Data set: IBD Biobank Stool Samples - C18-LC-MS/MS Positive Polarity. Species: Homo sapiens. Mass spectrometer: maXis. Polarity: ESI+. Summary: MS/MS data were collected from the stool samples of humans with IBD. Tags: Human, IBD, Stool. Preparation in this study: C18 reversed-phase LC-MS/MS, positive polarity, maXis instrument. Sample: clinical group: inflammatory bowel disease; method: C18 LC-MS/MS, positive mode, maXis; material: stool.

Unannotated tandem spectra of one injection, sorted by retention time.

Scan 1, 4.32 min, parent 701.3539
701.3560 / 100
399.1938 / 21
156.0702 / 15
268.1586 / 15
180.0926 / 15
117.0517 / 14
215.1012 / 14
129.0921 / 14
183.0987 / 14
186.0765 / 13
524.1623 / 13
136.0689 / 13
400.1674 / 13
472.2382 / 12
305.0680 / 11
132.0953 / 11
318.1515 / 11
504.6070 / 11
198.0494 / 11
662.1934 / 11
130.1015 / 10
245.1022 / 10

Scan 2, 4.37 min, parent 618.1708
618.1711 / 100
600.1611 / 78
540.0046 / 60
477.9887 / 44
232.0592 / 32
387.0984 / 32
475.9961 / 28
558.0138 / 28
393.9656 / 27
582.1528 / 27
383.0887 / 26
365.0743 / 23
601.1584 / 23
415.9682 / 20
448.1285 / 16
369.0920 / 16
331.9536 / 16
250.0686 / 15
234.0755 / 14
388.0996 / 12
455.9851 / 12
252.0842 / 11

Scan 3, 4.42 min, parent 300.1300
163.0424 / 100
121.0671 / 39
145.0312 / 31
135.0469 / 27
103.0555 / 11
117.0341 / 10
164.0448 / 10
122.0715 / 5
146.0345 / 5

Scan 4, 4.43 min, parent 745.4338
745.4340 / 100
217.1377 / 29
286.1565 / 26
129.1031 / 26
439.2668 / 25
516.3218 / 21
245.1387 / 20
360.1640 / 20
282.1743 / 19
319.1331 / 19
193.0502 / 19
599.6271 / 19
702.2397 / 19
217.0916 / 18
311.1217 / 18
144.0454 / 18
361.1753 / 18
187.0817 / 17
182.0866 / 16
558.0181 / 16
602.2731 / 16
643.3372 / 16

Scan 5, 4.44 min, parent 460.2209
299.1123 / 100
415.3076 / 94
317.1190 / 90
332.2290 / 66
120.0848 / 53
427.0943 / 48
130.0880 / 42
336.6911 / 39
156.0768 / 39
167.0916 / 39
416.3169 / 39
445.1480 / 39
186.0907 / 38
187.1484 / 34
269.1536 / 33
253.0916 / 33
255.0562 / 33
197.1335 / 32
379.1706 / 31
389.1259 / 31
434.1823 / 30
194.0978 / 29

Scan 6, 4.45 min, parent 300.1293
163.0420 / 100
121.0676 / 55
145.0310 / 27
135.0472 / 23
103.0568 / 12
117.0361 / 12
164.0445 / 9
122.0713 / 8
300.1312 / 5
91.0568 / 5
118.0401 / 4
140.0698 / 4

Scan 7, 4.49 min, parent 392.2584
120.0815 / 100
199.1828 / 73
166.0875 / 52
129.1037 / 35
233.1651 / 32
279.1706 / 30
159.0966 / 24
136.0766 / 23
132.0760 / 22
130.0691 / 21
227.1785 / 21
390.1834 / 20
207.1131 / 19
235.1462 / 18
344.9648 / 17
110.0729 / 16
103.0547 / 16
102.0685 / 16
151.0381 / 16
170.0622 / 16
293.0392 / 16
335.0960 / 16

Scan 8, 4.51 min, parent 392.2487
120.0778 / 100
199.1776 / 32
110.0703 / 26
180.0999 / 23
151.0759 / 21
129.1014 / 18
201.1243 / 18
159.0933 / 17
236.0872 / 17
136.0365 / 17
253.0872 / 17
136.0720 / 16
178.0526 / 16
279.1642 / 16
312.1645 / 16
307.1328 / 15
146.0594 / 15
375.1502 / 15
166.0837 / 14
87.0982 / 14
170.0577 / 13
208.1016 / 13

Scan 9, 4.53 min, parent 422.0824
386.0632 / 100
404.0734 / 80
387.0656 / 35
405.0714 / 29
422.0833 / 23
180.0941 / 22
129.0957 / 17
331.2081 / 17
163.0847 / 13
136.0722 / 13
358.0677 / 13
110.0699 / 12
388.0712 / 12
329.1737 / 12
182.0556 / 12
264.1223 / 11
337.0728 / 11
185.1232 / 11
273.1284 / 10
211.0251 / 10
279.0316 / 10
325.0735 / 9

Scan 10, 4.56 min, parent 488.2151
317.0978 / 100
299.0870 / 79
318.1013 / 21
300.0908 / 14
281.0789 / 9

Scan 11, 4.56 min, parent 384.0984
366.0915 / 100
213.0547 / 70
231.0627 / 69
186.0458 / 54
204.0556 / 45
331.0552 / 43
214.0576 / 34
349.0964 / 33
348.0770 / 29
349.0670 / 28
384.0965 / 24
185.0583 / 22
196.0288 / 21
347.0846 / 17
232.0695 / 16
368.1773 / 14
350.0666 / 14
136.0289 / 14
368.1212 / 14
130.0615 / 13
260.1136 / 13
261.1204 / 13

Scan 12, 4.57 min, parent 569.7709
159.1051 / 100
129.0926 / 40
215.1286 / 39
187.0943 / 35
213.1112 / 29
110.0641 / 25
567.2703 / 23
136.0682 / 22
175.1092 / 19
173.1193 / 18
201.1161 / 18
160.1068 / 18
567.7800 / 17
229.1096 / 17
180.0918 / 16
305.1516 / 16
389.1572 / 16
187.1349 / 16
120.0720 / 15
389.0956 / 15
158.0821 / 15
166.0769 / 15
